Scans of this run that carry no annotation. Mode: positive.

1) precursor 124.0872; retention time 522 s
117.7106:2 124.0864:100

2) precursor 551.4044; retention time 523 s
81.0323:14 97.1029:23 115.1116:100 115.9613:20 117.0893:32 127.1450:13 134.1158:17 157.1217:13 173.1527:89 174.1616:23 175.1276:13 195.1389:15 214.1512:25 215.1407:13 231.1904:35 232.1934:33 243.1810:21 249.2015:19 269.7178:24 272.1967:39 291.2243:13 298.7452:16 301.2142:14 301.7122:18 310.2367:15 331.2119:15 387.2920:16 405.3222:15 414.2870:14 420.2726:14 536.9980:17 538.0027:14 540.4109:17 542.9023:13 549.4049:20 551.4088:14

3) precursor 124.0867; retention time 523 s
107.0643:6 124.0870:100

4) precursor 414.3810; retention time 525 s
105.0703:71 120.0841:79 131.0890:54 133.0973:53 135.1139:53 146.9147:66 157.0994:58 161.1316:66 171.0088:79 173.1328:84 174.1348:53 174.9358:62 183.1170:84 186.8943:78 189.0147:78 193.1945:55 205.1988:64 214.1651:59 241.2004:71 242.1960:68 242.8585:61 248.8587:53 255.2083:64 275.2119:59 280.8934:68 306.1902:68 313.2888:91 366.1236:55 368.8560:54 375.0670:68 395.2747:55 395.3661:97 396.3620:100 397.3366:55 398.3318:95 409.1886:68

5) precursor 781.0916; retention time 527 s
101.0944:34 115.1109:98 116.1188:36 117.0888:37 120.0885:36 160.1390:30 167.1035:32 171.1650:32 173.1159:37 173.1515:100 175.1322:63 203.1651:35 209.1561:33 227.1241:30 239.2383:35 257.1270:37 269.7094:35 272.2126:34 285.1744:33 304.0479:32 334.7455:35 356.7850:32 371.1697:31 371.2501:33 385.8112:33 385.9479:43 393.3092:35 457.9771:32 493.3408:39 507.7998:30 597.3641:30 659.4782:30 734.6086:36 779.0551:32 779.2271:40 781.0861:80

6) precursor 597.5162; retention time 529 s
89.0591:62 95.0841:55 113.0980:40 115.1132:48 125.1424:38 133.0882:56 141.1628:50 147.1196:51 163.1491:53 167.0880:38 173.1525:56 221.1392:52 232.2124:39 262.2493:47 263.2321:40 295.2046:57 339.2890:40 343.1999:47 355.0822:47 433.3657:39 475.0567:49 478.3336:50 480.3270:53 533.2828:43 562.5209:100 563.0350:42 563.5540:37 578.2975:40 579.4890:47 580.5320:67 582.6032:52 589.2485:49 589.3788:36 595.3008:54 595.4487:54 597.5201:38

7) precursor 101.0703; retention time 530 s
98.0102:35 101.0705:100

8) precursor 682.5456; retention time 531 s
89.0591:35 169.1942:38 171.1360:100 184.8889:28 199.1727:33 203.1425:31 204.1496:32 227.1997:28 252.0491:31 277.2044:29 302.2068:35 327.0752:71 327.1010:29 328.0869:34 328.2634:33 347.7821:32 365.1443:30 383.1375:92 383.3360:32 393.2188:33 429.3694:31 437.9552:39 439.2064:46 495.2769:58 495.4406:31 499.8842:28 524.3781:32 551.3279:45 584.7746:31 593.8956:34 609.4160:36 663.4568:95 664.4520:51 665.4590:36 666.5116:29 682.5494:75

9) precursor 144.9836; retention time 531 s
84.8990:36 88.9372:5 103.9561:79 103.9593:53 104.0338:8 121.9667:100 121.9848:47 122.9594:41 123.8759:38 123.9622:21 144.9798:67

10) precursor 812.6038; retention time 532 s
146.9992:47 165.9236:34 171.1361:34 191.1802:35 198.0521:43 199.0970:42 199.1667:74 210.1625:51 225.1870:58 227.1273:36 227.2015:92 227.2501:45 228.2161:39 241.2567:36 253.8639:33 255.2330:60 256.2388:36 293.0740:32 332.1611:45 337.2747:42 365.1433:69 367.1365:34 401.7836:34 414.7087:38 461.2548:48 500.0042:47 505.3616:35 533.3614:34 570.7505:34 747.5700:32 759.0278:49 781.5822:39 809.9680:36 810.4943:61 810.6661:76 812.6128:100

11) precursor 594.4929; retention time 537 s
101.0704:19 107.0850:21 117.0149:19 117.0902:13 120.9877:22 127.1048:14 159.1217:20 171.1368:100 177.1107:16 184.8910:34 199.1136:15 199.1669:16 202.9865:15 216.9203:21 227.2079:14 253.2432:16 255.2346:52 257.2449:13 286.8216:19 311.2619:19 321.8725:12 322.1686:21 347.7838:14 349.8162:13 374.7629:13 409.2812:25 431.0554:13 515.7640:17 526.8431:15 549.6996:15 575.4708:14 580.5283:13 591.4999:14 592.4035:14 592.4905:100 594.4946:94

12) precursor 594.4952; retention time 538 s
85.0987:21 107.0685:19 117.0687:21 133.0904:24 137.1015:16 162.9028:19 171.1365:98 172.1413:46 184.8921:18 199.9167:17 226.9892:22 229.1899:14 244.9323:18 247.2025:18 252.8763:15 258.8959:19 264.9799:23 273.9700:17 281.9206:23 314.3136:22 322.7933:24 352.8082:14 368.7758:15 369.7997:17 379.9801:14 392.2925:17 411.7704:15 507.3651:17 554.8010:18 558.5344:16 560.5026:15 580.5034:23 580.5417:16 591.4655:17 592.4893:63 594.4903:100

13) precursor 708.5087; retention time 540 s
79.0767:40 115.0748:90 153.0913:34 213.0524:45 226.9743:29 227.2049:49 232.9218:30 245.1898:36 252.0520:32 277.1777:29 284.2653:40 310.2772:34 344.8665:41 371.9052:44 383.1368:73 400.7359:42 422.7790:31 437.1938:29 437.2395:30 440.2021:62 467.1693:34 469.3416:41 495.2633:65 496.2631:83 551.3327:90 552.3329:100 553.3177:32 600.7650:30 607.3788:47 622.5689:33 643.4446:32 655.3901:36 663.4495:48 668.8276:33 706.7680:31 708.5068:71

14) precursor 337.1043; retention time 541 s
140.0761:41 151.0958:32 151.1203:62 184.8889:21 200.8652:62 202.9923:62 219.0631:44 249.8855:40 252.8861:36 279.2636:32 312.8952:40 319.2959:28 320.8145:5 322.3188:35 337.1012:100

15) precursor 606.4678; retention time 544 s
97.1031:34 101.0938:34 115.0792:41 115.1128:100 116.1137:33 117.0900:58 133.9796:43 162.9107:32 173.1542:87 175.1367:39 175.1596:42 199.1615:36 203.1652:51 205.1365:32 214.1531:35 214.1695:43 226.9432:36 233.1707:35 243.1811:45 270.2267:54 272.2063:41 289.0991:35 292.2273:36 299.7617:44 300.8606:33 301.1400:51 301.2228:35 307.2526:35 345.7757:37 504.3612:37 506.6854:39 598.4553:39 599.4509:35 600.4247:36 603.5658:35 604.5674:39

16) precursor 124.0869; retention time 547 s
107.0584:15 124.0861:100

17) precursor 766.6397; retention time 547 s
101.0709:43 102.0752:28 115.0771:24 167.1062:31 172.1079:23 173.1553:25 175.1333:30 199.1712:26 199.2065:25 213.2123:22 217.1988:27 227.2045:40 229.2053:24 232.1309:28 239.2385:23 241.2043:22 255.2327:100 267.0976:25 270.1342:23 280.8939:29 284.8156:24 305.1724:23 332.2482:24 352.8013:28 360.7465:29 361.2829:24 441.2948:25 464.3469:23 495.4468:25 651.7674:36 723.9852:22 745.5172:26 763.4799:22 763.5233:26 763.8722:27 766.6482:41

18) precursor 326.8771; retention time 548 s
90.9776:100 120.9440:4 133.0836:38 158.9655:52 176.9769:25 183.1333:34 190.9053:46 249.1820:32 261.0243:29 263.8842:38 263.9229:27 281.9007:36 284.2990:32 295.6797:15 310.2038:28 325.2601:21

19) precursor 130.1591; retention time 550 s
126.9994:13 130.1594:100

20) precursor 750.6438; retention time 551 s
88.0470:26 101.0744:21 182.8965:19 221.8818:16 227.2061:16 233.1737:33 255.2352:68 270.2514:17 283.2614:100 284.2285:21 284.2710:56 291.2287:20 296.2678:25 298.2866:16 309.2766:17 352.2559:20 352.9017:17 364.2319:24 386.7840:27 441.3102:18 460.7805:18 466.8256:16 479.2906:16 510.4012:18 560.4248:24 581.8789:18 622.4399:17 657.6262:19 673.4265:17 678.9785:17 686.0363:18 705.6586:17 729.9766:21 744.9779:24 745.9831:17 750.6479:61

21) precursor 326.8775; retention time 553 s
90.9853:73 95.0842:63 108.9902:82 117.0903:65 158.9632:67 158.9940:79 160.9148:45 184.8862:59 188.2286:81 215.9028:100 232.8977:77 239.8784:62 244.7491:51 258.9186:14 261.8956:47 279.9052:69 284.2924:44 302.8292:69 303.2895:37 307.1932:71 309.1964:68 311.1676:41 325.1911:59 325.2305:55 325.2700:72

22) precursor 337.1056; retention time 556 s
80.9482:26 133.0858:12 151.0930:29 157.1318:3 200.8649:10 267.0905:25 270.8693:29 278.1945:30 314.2113:3 321.2628:21 321.3269:25 337.1040:100

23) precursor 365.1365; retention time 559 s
80.9456:40 82.9430:30 90.9753:39 127.1451:39 151.0957:40 158.9635:41 184.8864:48 217.0286:33 226.9503:29 228.9281:20 228.9527:39 250.8918:34 320.9566:43 344.2429:12 349.1733:10 361.1992:42 363.1778:21 363.2346:32 365.1364:100

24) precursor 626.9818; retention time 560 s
76.0740:29 101.1003:27 114.0874:30 115.1100:100 117.0909:54 125.1357:37 140.0666:29 169.1914:23 173.1549:83 181.1960:30 182.9288:26 185.1374:26 205.1077:29 214.1543:61 215.9201:25 220.0909:24 226.9474:25 260.2347:26 269.7201:36 272.1939:25 272.7014:30 278.7220:27 284.8125:26 288.8520:27 291.2218:26 301.2292:25 306.2703:27 347.2851:39 354.8948:26 365.2888:28 372.1774:34 447.1087:28 474.8443:25 485.1094:25 488.3109:26 603.6187:27

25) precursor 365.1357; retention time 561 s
90.9763:59 129.9920:41 158.9596:19 159.9679:33 184.8914:52 186.8863:17 213.1656:16 226.9519:22 231.8793:9 251.0431:32 272.1109:22 299.1250:19 318.8731:16 321.9654:20 365.1374:100

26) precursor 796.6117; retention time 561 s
117.0919:7 140.0831:6 143.1109:5 169.1914:6 171.1441:7 174.9359:6 178.0867:5 200.1839:7 209.1935:5 216.1948:7 226.9556:6 227.2003:100 228.2043:17 255.2338:6 256.2384:5 281.2519:11 323.1721:6 332.2080:5 340.2418:5 343.9148:5 438.2794:5 461.0538:6 479.4169:5 485.9989:7 563.4550:9 608.6355:5 632.3639:6 670.9785:6 747.9391:6 789.0131:6 792.6350:5 792.6754:9 793.5986:7 793.6771:9 794.6594:8 796.6136:47

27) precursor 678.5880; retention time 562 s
90.9792:9 97.0991:11 113.1326:10 142.9383:18 172.1131:9 177.1172:10 186.1290:12 218.9131:10 219.1661:9 226.9607:9 242.2055:11 255.2307:100 256.2401:10 264.8419:16 282.8563:10 291.2357:9 294.9351:10 321.9691:11 341.9272:9 356.7852:8 377.2265:13 389.2513:10 404.9217:10 462.6861:9 481.6833:11 489.4587:9 493.6590:11 495.2592:9 511.2708:14 512.2851:16 531.6961:13 545.7874:9 551.3182:9 600.4586:12 663.4409:11 678.5836:59

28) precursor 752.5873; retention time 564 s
89.0591:4 109.1022:5 129.0870:5 172.1390:4 189.0831:4 227.0312:5 227.2006:100 227.9157:4 228.2034:20 233.2193:4 237.9057:7 256.2353:4 263.1935:4 270.7125:4 281.2498:8 283.2560:6 283.2809:5 291.7175:5 311.2901:5 359.2374:5 362.9318:7 371.7903:5 416.7675:5 444.7287:4 450.2122:5 492.8640:4 563.3606:4 577.6955:4 606.5432:6 744.9791:7 748.2708:5 748.6371:4 749.5148:7 750.5438:5 750.6376:5 752.5854:37

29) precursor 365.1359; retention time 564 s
145.0246:30 158.9663:31 165.1204:18 179.0909:31 179.8419:21 184.8909:71 185.8875:19 200.9524:13 222.8898:3 226.9512:56 227.1361:5 252.8701:20 294.8939:20 295.1090:32 296.0968:28 316.8989:24 319.2850:39 332.1573:22 347.2816:31 349.2923:17 363.2115:27 363.2765:22 365.1358:100

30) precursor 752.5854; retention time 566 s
101.0964:16 111.0818:22 114.0620:15 151.0958:15 171.1364:15 187.1294:18 227.2000:100 243.9442:16 254.2131:19 255.2328:32 269.2395:21 270.7061:17 285.2652:15 302.8222:21 309.3082:17 312.3012:18 338.8683:20 358.2699:18 360.7878:15 420.7910:16 474.3597:17 479.7523:16 546.8141:17 550.8939:16 552.3740:18 617.1202:16 622.4354:15 642.6284:17 667.1891:15 674.6967:16 695.7452:17 703.7909:16 748.6162:16 749.4843:16 749.6294:15 752.5920:64

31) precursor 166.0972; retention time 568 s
123.0717:12 124.0352:40 124.0853:87 125.0735:38 149.0283:33 166.0999:100

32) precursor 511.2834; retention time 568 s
107.9673:17 107.9838:23 142.9387:100 158.9623:13 168.9200:26 190.8998:15 198.8613:21 210.9482:26 214.0605:21 226.9534:26 226.9803:29 228.8921:13 250.8825:21 281.8673:26 284.3291:13 294.8871:21 306.8969:26 307.2627:27 310.3473:18 318.8625:13 350.8024:15 352.8345:18 375.8954:18 381.3455:12 382.3276:20 422.5094:24 424.8130:19 427.4312:11 429.4021:11 442.8610:19 444.7958:12 494.4275:29 494.4894:12 508.4629:13 509.2686:13 509.5528:19

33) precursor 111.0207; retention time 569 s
88.0023:78 100.3941:100 104.6999:53

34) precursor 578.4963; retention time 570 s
76.0757:13 133.0974:16 155.1447:14 158.9613:13 161.0181:21 164.9201:29 171.1363:15 174.1139:17 179.0696:15 184.8915:13 199.1697:100 200.1739:37 200.2064:18 210.9193:12 218.1518:14 226.9654:18 227.2076:16 244.8485:16 265.7928:12 268.2649:16 280.2576:15 281.1035:16 286.2867:16 314.9238:15 351.8270:12 382.8105:14 410.7909:21 512.1273:15 530.7977:15 534.4634:14 544.5013:15 571.4009:15 571.8477:30 573.3937:18 575.4806:14 578.4976:74

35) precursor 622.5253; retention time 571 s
80.9474:22 99.0857:20 115.1136:21 117.0941:22 141.0896:27 165.0923:24 171.1373:38 185.1321:40 208.1367:24 211.0926:20 227.1990:17 243.1933:34 255.1513:33 263.1613:23 279.2335:19 283.2690:23 298.7400:30 304.2282:25 308.8398:19 315.9795:20 316.8529:24 335.2658:21 352.8345:17 377.2108:17 395.3698:19 438.7707:26 439.3788:18 468.7175:19 488.9176:18 612.8901:19 619.4481:23 620.3699:17 620.4578:22 620.5190:34 620.5618:24 622.5246:100

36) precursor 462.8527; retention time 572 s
90.9798:28 113.1487:25 120.0776:37 158.9650:63 206.7566:15 208.0650:11 218.9246:23 226.9526:100 259.7283:12 267.0940:28 294.9450:51 296.8669:30 326.8958:24 336.9276:27 346.7926:18 387.1203:33 447.3652:25 462.8482:18

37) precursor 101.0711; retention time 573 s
101.0691:100

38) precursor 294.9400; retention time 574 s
80.9455:11 90.9750:14 158.9628:40 158.9911:13 171.1334:13 182.8963:10 195.1194:8 209.0983:5 221.1211:8 226.9513:100 228.7715:3 236.0263:12 259.1707:12

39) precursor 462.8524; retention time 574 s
82.9918:61 90.9755:37 98.9866:41 107.9692:11 120.9875:38 158.9650:42 203.0627:33 226.9539:100 227.0488:38 250.8726:45 251.7676:21 293.2162:52 295.0948:33 296.8767:34 321.2376:31 328.7778:25 336.9235:38 379.2902:30 393.7896:36 421.3480:33 427.3688:34 443.1824:43 461.3091:36

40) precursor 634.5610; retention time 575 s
90.9752:6 106.9882:6 133.0822:8 151.1004:6 153.8225:6 169.1938:8 175.1328:10 190.9050:9 216.9346:7 227.1996:9 228.2012:8 254.8461:10 255.2317:100 256.0630:6 256.2360:15 258.2627:6 269.2422:9 272.1531:6 274.9610:7 283.2550:7 297.2399:7 314.8986:11 366.2868:9 421.8103:7 432.9307:7 457.3342:6 463.9003:7 465.3357:7 550.9301:6 564.6155:9 599.4736:7 615.4854:7 618.6409:6 627.4584:7 631.4833:7 634.5623:44

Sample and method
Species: Homo sapiens
MS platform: maXis
Treatment: personal products resumed
Material: skin swab, Foot
Method: C18 positive ESI, maXis Q-TOF
Clinical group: healthy
Time: week 9
Title: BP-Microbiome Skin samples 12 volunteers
